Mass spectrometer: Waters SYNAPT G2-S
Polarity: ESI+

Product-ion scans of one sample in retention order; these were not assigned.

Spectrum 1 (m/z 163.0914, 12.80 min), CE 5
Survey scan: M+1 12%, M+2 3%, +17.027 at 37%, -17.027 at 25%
122.9571 100
107.0511 88
95.0543 86
163.0895 71
124.9560 68
81.9292 66
133.0202 56
109.0676 56
122.0872 46
146.0650 44
105.0244 28

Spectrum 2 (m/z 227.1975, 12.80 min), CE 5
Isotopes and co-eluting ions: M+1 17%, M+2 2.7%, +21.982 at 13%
227.1971 100
181.1411 96
189.0881 70
186.1991 61
188.0856 48
110.0617 43
119.9760 33
123.0851 33

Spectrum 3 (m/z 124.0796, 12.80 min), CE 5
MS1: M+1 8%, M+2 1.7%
124.0804 100
113.9537 17
83.0535 11

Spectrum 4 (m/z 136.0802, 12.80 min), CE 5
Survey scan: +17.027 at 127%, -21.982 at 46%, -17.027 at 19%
98.9527 100
136.0813 18

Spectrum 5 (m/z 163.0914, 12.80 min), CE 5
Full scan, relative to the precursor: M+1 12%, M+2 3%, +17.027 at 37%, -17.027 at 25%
122.0656 100
122.0543 69
124.9585 57
125.0491 46
135.0724 45
136.0803 45
98.9545 37
121.0697 30
122.9610 28
148.0762 24
124.0789 22
163.0932 22

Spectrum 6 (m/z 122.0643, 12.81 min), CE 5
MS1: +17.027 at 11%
122.0655 100
70.0569 78
105.0388 53
98.0626 47
81.9273 43

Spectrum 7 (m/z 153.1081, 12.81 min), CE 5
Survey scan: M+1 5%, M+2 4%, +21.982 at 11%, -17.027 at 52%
153.1091 100
114.0964 44
138.0942 35
83.0518 21
112.0789 19

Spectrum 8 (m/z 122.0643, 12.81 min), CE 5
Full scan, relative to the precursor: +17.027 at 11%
122.0678 100
122.0627 72
97.9462 17

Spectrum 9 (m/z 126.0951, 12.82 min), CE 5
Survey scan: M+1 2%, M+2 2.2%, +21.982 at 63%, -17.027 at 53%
126.0982 100
109.1262 83
93.9792 54
118.0252 50
60.9621 33
111.9117 33
98.9519 26
91.9418 23

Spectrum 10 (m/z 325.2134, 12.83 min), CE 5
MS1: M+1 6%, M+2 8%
140.1011 100
325.2110 80
175.8889 65
298.0908 51
253.2124 31
136.8719 30
255.1649 30
279.9277 30
239.1396 28
128.1030 26
100.0888 25
286.2110 22
310.1265 22
285.9411 21
295.2031 20
305.0930 20
296.3175 19
281.1419 18
141.8394 16
223.2727 16
264.1825 16
72.9335 16

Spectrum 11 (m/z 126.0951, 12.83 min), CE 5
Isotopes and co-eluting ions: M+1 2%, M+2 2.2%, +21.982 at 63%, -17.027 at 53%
70.0570 100
111.0475 42
100.9518 39
111.0833 39

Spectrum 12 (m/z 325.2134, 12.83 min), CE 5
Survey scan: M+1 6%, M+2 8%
325.2135 100
241.1158 47
152.0568 31
243.0794 29
155.9867 22
294.1913 20
251.0410 19
226.8799 18
286.0174 16

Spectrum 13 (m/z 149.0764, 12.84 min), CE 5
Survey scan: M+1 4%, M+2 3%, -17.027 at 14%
149.0764 100
74.9796 63
111.0717 38
134.1747 38
123.0866 32
109.9594 31
78.9406 29
106.0438 27
76.9026 26
124.0804 21
107.0534 20
58.9116 17
135.8794 17
87.1180 16
133.0668 16

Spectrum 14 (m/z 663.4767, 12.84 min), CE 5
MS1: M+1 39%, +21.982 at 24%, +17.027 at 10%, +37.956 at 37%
663.4706 100
551.3471 51
518.0760 43
571.0870 33
494.4821 29
466.4381 24
567.0036 22
608.4232 22
640.9678 22
621.4141 22
83.9788 20
502.3446 20
608.4030 20
396.7614 19
452.0089 18
583.2524 18
592.5957 18
285.8154 17
648.4435 17
452.1105 16
601.5414 16
370.0731 15
529.3101 15
276.7686 14
531.7631 14
594.5366 14
645.5677 14
484.1360 13
573.4339 13
579.3901 13
420.2272 13
485.1382 13
218.9364 12
253.0797 11
606.2878 10
573.8344 10

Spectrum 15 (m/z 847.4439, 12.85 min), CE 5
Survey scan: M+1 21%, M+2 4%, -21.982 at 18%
847.4484 100
752.7122 48
665.1707 34
487.7057 33
753.5792 33
494.2992 31
515.8652 30
803.9819 27
823.6599 25
832.4274 25
214.1811 25
398.6965 25
583.5429 25
749.8187 25
403.8480 24
774.9808 22
383.0854 20
156.8443 19
483.9720 19
646.5744 19
311.2510 18
104.0958 17
728.5887 16
487.9242 15
52.9056 14
268.7431 14
293.8863 14
574.9363 14
247.0073 13
269.9730 13
300.1260 13
609.0671 13

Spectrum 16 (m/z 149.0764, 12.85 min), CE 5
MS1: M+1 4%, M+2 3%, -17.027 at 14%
110.0779 100
133.0681 43
124.0804 25
132.8829 21

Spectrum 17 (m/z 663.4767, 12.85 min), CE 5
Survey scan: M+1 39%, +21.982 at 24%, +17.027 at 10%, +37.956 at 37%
298.6963 100
663.4818 40
658.5864 33
133.0809 28
551.3408 26
328.7539 19
607.4202 18
508.9542 17
580.9631 16
601.1119 16
231.2872 15
413.4472 14
648.2773 14
613.0474 12

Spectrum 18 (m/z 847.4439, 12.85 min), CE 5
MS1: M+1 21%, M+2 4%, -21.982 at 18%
847.4361 100
490.5529 56
594.3065 44
54.9798 42
792.3482 40
480.8087 38
485.6824 37
696.8283 34
229.2207 28
355.0763 25
648.3426 25
720.5919 22
614.2917 21
762.8986 21
311.1591 17
739.9342 17
803.6958 17
630.5546 16

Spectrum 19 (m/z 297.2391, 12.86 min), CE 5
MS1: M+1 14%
297.2419 100
294.0326 46
77.0042 43
70.0570 42
250.1945 38
202.0897 32
113.1243 30
92.0042 26
138.9921 24
149.0951 24
194.1437 23
72.9594 22
240.9980 21
230.1385 17
281.2336 17
123.0491 16
157.0410 16
278.8451 16
155.0517 15
197.9015 15
275.1747 15
286.1638 15
65.0945 13
252.9701 13
189.0305 13
87.1180 12
153.9175 12
167.0334 12
198.9359 12
162.8813 11
204.8564 11
252.0324 11
101.9787 11
189.9192 11
108.0042 10
121.1087 10

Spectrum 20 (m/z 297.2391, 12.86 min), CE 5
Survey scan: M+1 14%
297.2361 100
136.9408 30
251.9283 24
139.0427 18
216.8056 15
261.1277 15
123.8720 12
174.0867 11

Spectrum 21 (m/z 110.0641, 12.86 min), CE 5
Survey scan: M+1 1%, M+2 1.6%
110.0651 100
107.1438 75
95.0522 66
65.9759 66
70.0456 57
78.8856 45
72.9268 43
60.8930 38
66.9694 38
81.0620 34

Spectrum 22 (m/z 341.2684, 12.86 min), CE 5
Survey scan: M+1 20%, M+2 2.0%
341.2693 100
325.2139 13
69.0304 13
285.8487 12
101.9564 11
103.0470 10
131.9368 9
214.9817 8
89.0514 7
207.8233 6
313.2084 6
105.0277 5
300.0355 5
254.8631 5
274.1984 5

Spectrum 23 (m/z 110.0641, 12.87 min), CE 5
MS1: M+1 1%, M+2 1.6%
110.0632 100
70.0569 35
93.0367 34
71.0641 25
98.9528 16

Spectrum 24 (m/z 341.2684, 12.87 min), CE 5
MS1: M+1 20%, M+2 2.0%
341.2643 100
341.2721 86
285.2799 21
161.1302 18
307.0167 17
300.9470 16
236.1238 15

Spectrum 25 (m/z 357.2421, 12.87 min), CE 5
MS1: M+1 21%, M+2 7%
190.1142 100
357.2422 63
322.1852 48
305.8192 44
325.2055 44
132.1067 41
326.2191 41
133.9731 40
325.2213 38
59.0719 36
320.0585 34
247.0328 30
308.9122 29
114.1192 28
204.9153 27
247.1673 26
326.9614 26
132.1243 24
120.1469 23
195.0260 23
295.7572 22
138.1092 21
151.0901 21
232.1468 21
314.8107 21

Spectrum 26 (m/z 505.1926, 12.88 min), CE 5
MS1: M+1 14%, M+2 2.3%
505.1870 100
391.2710 52
261.1096 45
352.0455 44
454.3910 31
465.2930 31
468.9724 31
337.8860 27
457.0870 24
478.6879 24
496.1904 23
105.0221 21
386.9803 21
395.1169 21
399.2956 21
423.7780 21
444.2248 21

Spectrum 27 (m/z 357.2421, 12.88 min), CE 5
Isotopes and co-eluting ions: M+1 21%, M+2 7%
357.2430 100
325.2164 56
292.9915 45
297.9085 18
341.1888 17

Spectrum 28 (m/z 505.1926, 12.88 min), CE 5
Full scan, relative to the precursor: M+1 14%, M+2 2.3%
505.1908 100
246.2316 68
356.8244 68
413.2045 68
290.9651 46
465.9099 46
420.1045 41
160.9815 37
218.0768 37
466.1860 37

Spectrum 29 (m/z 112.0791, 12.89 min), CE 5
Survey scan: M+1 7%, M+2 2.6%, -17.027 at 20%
67.0463 100
90.9834 93
66.8998 75
112.0818 64
73.9213 56
83.9779 27
101.9685 27
112.0752 27

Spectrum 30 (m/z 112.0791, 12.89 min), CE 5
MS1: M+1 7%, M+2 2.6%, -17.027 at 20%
112.0796 100
81.0354 20
99.9653 14
84.9385 13

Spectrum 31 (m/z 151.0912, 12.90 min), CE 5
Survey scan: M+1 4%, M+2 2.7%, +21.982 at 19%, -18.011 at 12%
151.0902 100
113.9560 33
109.0316 27
114.0591 26
148.9235 22
112.0830 21
62.0177 20
134.0659 20
109.0061 18
124.1566 18
127.1005 17
139.9858 16
98.0644 12
121.0593 12
60.0897 12
87.1132 11
91.9904 11
114.9718 11

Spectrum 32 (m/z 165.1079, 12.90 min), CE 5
124.0804 100
111.0463 95
126.9541 95
124.9601 85
87.9288 79
165.1081 67
98.0626 62
100.9478 62
126.0974 60
124.9571 55
115.1300 55
98.9569 48
115.9549 48
159.1989 48
99.0911 38
133.0016 38
59.9230 35

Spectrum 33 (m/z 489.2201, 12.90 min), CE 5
489.2233 100
134.9709 71
471.3327 40
429.7428 32
121.0582 26
480.7507 26
251.0380 21
331.4031 21
420.4200 18
444.2609 18
56.0137 17
333.9628 17
404.2029 16
247.0943 15
412.0524 14
479.3623 14
270.9395 13
399.3344 13
417.9699 11

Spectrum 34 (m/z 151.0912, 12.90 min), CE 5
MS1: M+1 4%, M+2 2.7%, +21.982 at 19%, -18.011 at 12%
151.0912 100
111.0726 75
59.0318 54
84.9518 19
114.0958 19
68.0604 18
110.9497 17
113.0848 15
110.0637 13

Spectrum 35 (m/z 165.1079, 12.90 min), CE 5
165.1062 100
124.9583 77
123.0681 60
122.0655 58
150.0840 44
136.0799 37
97.0670 35
148.0802 32
84.9354 29
115.0706 29
149.1918 29

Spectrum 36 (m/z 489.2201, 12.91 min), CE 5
489.2202 100
333.7277 31
302.0963 27
330.0170 27
318.0793 21
450.1057 20
381.0917 18
321.0602 15
130.8837 15
112.9515 15
447.2953 15
288.0925 12
433.3468 11

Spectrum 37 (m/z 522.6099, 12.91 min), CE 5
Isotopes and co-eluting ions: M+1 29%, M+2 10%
522.6080 100
244.1796 27
133.0767 19
215.1595 18
345.2968 16
507.2044 15
446.5040 15
265.0309 14
222.9539 10
419.2823 10
465.1429 10
137.9962 9
509.3843 9
220.1722 9
458.7529 9
466.2433 9
508.2163 9
91.0073 7
200.8530 7
444.3318 7
362.0936 7
471.7339 7

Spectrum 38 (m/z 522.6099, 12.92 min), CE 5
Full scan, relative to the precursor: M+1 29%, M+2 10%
522.6125 100
470.6624 77
227.1949 51
436.9727 47
505.4830 31
217.0407 20
233.8687 20
234.9145 20
480.6648 19
300.0710 18
253.2796 17
481.9595 17
177.1029 16

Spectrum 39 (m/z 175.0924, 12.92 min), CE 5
50.0488 100
135.0699 88
149.0765 74
84.0461 72
127.0611 72
161.0804 49
81.0355 46
60.0040 44
105.0246 44
156.1039 42
98.9679 41
60.0400 35
106.8761 35
116.9469 35
133.8513 35
141.1608 35

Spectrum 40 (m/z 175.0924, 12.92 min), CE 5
101.1013 100
161.0763 100
120.0742 88
155.9841 75
159.1089 59
92.0428 53
151.0928 52
147.0930 50
147.1096 50
175.0911 47
